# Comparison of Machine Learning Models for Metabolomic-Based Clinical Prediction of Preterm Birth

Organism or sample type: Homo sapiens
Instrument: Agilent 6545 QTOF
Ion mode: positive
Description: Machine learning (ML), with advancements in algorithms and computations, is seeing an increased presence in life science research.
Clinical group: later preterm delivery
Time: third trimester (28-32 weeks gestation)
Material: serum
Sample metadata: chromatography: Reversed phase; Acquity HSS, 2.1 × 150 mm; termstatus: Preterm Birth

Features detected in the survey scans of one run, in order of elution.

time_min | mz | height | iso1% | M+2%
3.48 | 116.070 | 7.3e2 | - | -
3.48 | 420.210 | 6.2e2 | - | -
3.48 | 229.104 | 4.6e3 | 10 | -
3.48 | 431.226 | 2.6e3 | - | -
3.48 | 217.068 | 1.8e3 | - | -
3.49 | 223.058 | 4.8e3 | 12 | -
3.49 | 301.125 | 2.9e3 | 12 | -
3.49 | 256.115 | 9.5e2 | - | -
3.49 | 235.105 | 2.7e3 | - | -
3.49 | 515.283 | 1.8e3 | 30 | -
3.49 | 237.110 | 1.4e3 | - | -
3.49 | 321.150 | 6.9e2 | - | -
3.50 | 200.091 | 1.7e3 | - | -
3.50 | 238.107 | 1.4e3 | - | -
3.50 | 197.128 | 1.2e3 | - | -
3.50 | 299.112 | 6.6e2 | - | -
3.50 | 114.092 | 1.9e3 | - | -
3.50 | 289.125 | 1.8e3 | - | -
3.50 | 464.235 | 1.8e3 | 23 | -
3.50 | 269.099 | 1.1e3 | - | -
3.51 | 317.084 | 7.6e2 | - | -
3.52 | 172.052 | 1.1e3 | - | -
3.52 | 185.115 | 3.2e3 | - | -
3.52 | 193.084 | 2.1e3 | - | -
3.53 | 236.128 | 4.4e3 | 16 | -
3.53 | 289.089 | 1.2e3 | - | -
3.53 | 177.051 | 6.1e2 | - | -
3.53 | 173.108 | 1.6e3 | - | -
3.53 | 96.081 | 1.5e3 | - | -
3.53 | 102.092 | 1.3e3 | - | -
3.53 | 284.161 | 9.8e2 | - | -
3.53 | 240.123 | 7.1e2 | - | -
3.53 | 128.071 | 6.6e2 | - | -
3.53 | 303.095 | 6.1e2 | - | -
3.54 | 199.157 | 3.8e3 | 19 | -
3.54 | 253.154 | 1.3e3 | - | -
3.54 | 189.124 | 1.2e3 | - | -
3.54 | 199.058 | 8.3e2 | - | -
3.54 | 258.109 | 6.4e2 | - | -
3.54 | 309.180 | 1.2e3 | - | -
3.54 | 388.184 | 8.9e2 | - | -
3.54 | 242.139 | 6.9e2 | - | -
3.55 | 144.175 | 3.4e3 | 10 | -
3.55 | 337.172 | 2.2e3 | 15 | -
3.55 | 189.014 | 1.4e3 | - | -
3.55 | 283.165 | 1.1e3 | - | -
3.55 | 167.068 | 1.1e3 | - | -
3.55 | 319.076 | 6.1e2 | - | -
3.55 | 568.259 | 8.2e2 | - | -
3.55 | 341.057 | 8.1e2 | - | -
3.57 | 96.520 | 1.8e3 | - | -
3.57 | 138.091 | 1.4e3 | - | -
3.57 | 85.013 | 8.1e2 | - | -
3.57 | 315.051 | 8.1e2 | - | -
3.57 | 191.008 | 7.6e2 | - | -
3.57 | 641.122 | 6.5e2 | - | -
3.57 | 277.036 | 6.4e2 | - | -
3.57 | 479.123 | 4.6e3 | 13 | -
3.57 | 131.036 | 4.0e3 | - | -
3.57 | 226.016 | 3.7e3 | 11 | -
3.57 | 215.076 | 2.3e3 | 21 | -
3.57 | 321.062 | 1.9e3 | - | -
3.57 | 457.141 | 1.3e3 | 21 | -
3.57 | 391.127 | 1.3e3 | - | -
3.57 | 473.106 | 1.1e3 | - | -
3.57 | 429.143 | 9.5e2 | - | -
3.57 | 97.991 | 9.4e2 | - | -
3.57 | 631.167 | 8.2e2 | - | -
3.57 | 283.122 | 7.8e2 | - | -
3.57 | 193.045 | 7.7e2 | - | -
3.57 | 412.055 | 7.6e2 | - | -
3.57 | 131.070 | 7.4e2 | - | -
3.57 | 106.027 | 7.2e2 | - | -
3.57 | 625.150 | 6.7e2 | - | -
3.57 | 198.113 | 6.3e2 | - | -
3.58 | 210.044 | 2.0e3 | - | -
3.58 | 120.081 | 9.2e2 | - | -
3.58 | 95.049 | 7.0e2 | - | -
3.58 | 237.004 | 6.6e2 | - | -
3.58 | 451.124 | 6.3e2 | - | -
3.58 | 314.044 | 6.3e2 | - | -
3.58 | 56.965 | 6.1e2 | - | -
3.58 | 260.011 | 5.8e2 | - | -
3.58 | 273.157 | 3.5e3 | 16 | -
3.58 | 187.096 | 2.8e3 | - | -
3.58 | 379.133 | 1.9e3 | 15 | -
3.58 | 285.119 | 1.7e3 | 31 | -
3.58 | 215.023 | 1.1e3 | - | -
3.58 | 130.086 | 6.8e2 | - | -
3.59 | 56.050 | 2.7e3 | - | -
3.59 | 184.170 | 1.8e3 | - | -
3.59 | 195.149 | 1.5e3 | - | -
3.59 | 165.139 | 1.3e3 | - | -
3.59 | 295.138 | 9.3e2 | - | -
3.59 | 126.593 | 2.5e3 | - | -
3.59 | 148.112 | 1.5e3 | - | -
3.59 | 582.298 | 1.3e3 | 31 | -
3.59 | 168.100 | 1.0e3 | - | -
3.60 | 319.162 | 4.0e3 | - | -
3.60 | 410.228 | 2.3e3 | 19 | -
3.60 | 693.366 | 7.2e2 | - | -
3.60 | 262.126 | 7.2e2 | - | -
3.60 | 454.191 | 6.3e2 | - | -
3.60 | 531.277 | 6.1e2 | - | -
3.60 | 418.229 | 4.8e3 | 17 | -
3.60 | 448.241 | 2.2e3 | - | -
3.60 | 200.128 | 2.1e3 | - | -
3.60 | 245.099 | 1.8e3 | - | -
3.60 | 211.057 | 6.4e2 | - | -
3.61 | 132.102 | 3.3e3 | - | -
3.61 | 543.284 | 2.6e3 | 25 | -
3.61 | 225.073 | 2.4e3 | - | -
3.61 | 182.080 | 2.4e3 | - | -
3.61 | 243.120 | 1.1e3 | - | -
3.61 | 575.303 | 6.3e2 | - | -
3.61 | 271.165 | 6.0e2 | - | -
3.61 | 154.084 | 3.4e3 | - | -
3.61 | 617.314 | 2.5e3 | 35 | -
3.61 | 216.123 | 1.4e3 | - | -
3.61 | 158.118 | 1.0e3 | - | -
3.61 | 624.371 | 7.6e2 | - | -
3.62 | 219.110 | 4.0e3 | 14 | -
3.62 | 259.151 | 1.2e3 | - | -
3.62 | 180.100 | 1.1e3 | - | -
3.63 | 183.063 | 4.4e3 | 8 | -
3.63 | 221.078 | 3.7e3 | - | -
3.63 | 194.079 | 6.7e2 | - | -
3.63 | 478.251 | 4.3e3 | 19 | -
3.63 | 515.283 | 1.4e3 | 33 | -
3.63 | 174.092 | 8.7e2 | - | -
3.63 | 374.204 | 6.8e2 | - | -
3.64 | 217.103 | 4.2e3 | 10 | -
3.64 | 189.124 | 2.1e3 | - | -
3.64 | 316.211 | 7.7e2 | - | -
3.64 | 275.136 | 1.4e3 | - | -
3.64 | 653.361 | 9.5e2 | - | -
3.65 | 215.090 | 2.7e3 | - | -
3.65 | 227.125 | 7.1e2 | - | -
3.65 | 244.154 | 6.5e2 | - | -
3.65 | 437.225 | 1.9e3 | 27 | -
3.65 | 556.309 | 1.1e3 | 29 | -
3.66 | 413.215 | 4.4e3 | 20 | -
3.66 | 227.176 | 3.8e3 | 10 | -
3.66 | 249.157 | 2.2e3 | 14 | -
3.66 | 117.549 | 1.2e3 | - | -
3.67 | 198.044 | 1.7e3 | - | -
3.67 | 185.105 | 8.2e2 | - | -
3.67 | 198.083 | 6.5e2 | - | -
3.68 | 234.110 | 3.5e3 | - | -
3.68 | 97.036 | 2.3e3 | - | -
3.68 | 219.084 | 1.3e3 | - | -
3.68 | 171.100 | 1.2e3 | - | -
3.68 | 268.154 | 5.9e2 | - | -
3.69 | 256.154 | 3.0e3 | 12 | -
3.69 | 253.104 | 2.7e3 | 13 | -
3.69 | 303.141 | 1.8e3 | - | -
3.69 | 172.097 | 8.9e2 | - | -
3.69 | 283.166 | 2.5e3 | - | -
3.69 | 531.314 | 2.3e3 | 27 | -
3.69 | 184.097 | 1.0e3 | - | -
3.69 | 272.185 | 9.5e2 | - | -
3.69 | 158.097 | 8.3e2 | - | -
3.70 | 344.157 | 1.4e3 | - | -
3.70 | 263.080 | 6.9e2 | - | -
3.70 | 265.190 | 6.5e2 | - | -
3.71 | 287.161 | 1.4e3 | 27 | -
3.71 | 238.104 | 1.1e3 | - | -
3.71 | 161.065 | 9.9e2 | - | -
3.71 | 254.174 | 5.8e2 | - | -
3.71 | 265.155 | 1.1e3 | - | -
3.71 | 259.115 | 1.0e3 | - | -
3.72 | 217.098 | 4.3e3 | 12 | -
3.72 | 81.018 | 3.3e3 | - | -
3.72 | 300.201 | 3.1e3 | 10 | -
3.72 | 112.075 | 1.4e3 | - | -
3.72 | 131.551 | 7.2e2 | - | -
3.72 | 90.976 | 5.9e2 | - | -
3.73 | 160.065 | 4.8e3 | 21 | -
3.73 | 200.164 | 3.5e3 | 12 | -
3.73 | 206.088 | 3.2e3 | 21 | -
3.73 | 300.148 | 1.9e3 | 38 | -
3.73 | 102.033 | 1.7e3 | - | -
3.73 | 99.080 | 1.6e3 | - | -
3.73 | 142.556 | 1.3e3 | - | -
3.73 | 151.059 | 1.3e3 | - | -
3.73 | 281.175 | 1.1e3 | - | -
3.73 | 127.041 | 1.1e3 | - | -
3.73 | 188.564 | 9.9e2 | - | -
3.73 | 276.130 | 9.0e2 | - | -
3.73 | 241.015 | 8.5e2 | - | -
3.73 | 130.030 | 2.7e3 | - | -
3.73 | 110.536 | 2.3e3 | - | -
3.73 | 136.047 | 1.7e3 | - | -
3.73 | 383.137 | 1.2e3 | - | -
3.73 | 262.115 | 1.2e3 | - | -
3.73 | 192.073 | 1.2e3 | - | -
3.73 | 365.126 | 1.2e3 | - | -
3.73 | 317.090 | 1.0e3 | - | -
3.73 | 242.033 | 8.7e2 | - | -
3.73 | 193.998 | 6.0e2 | - | -
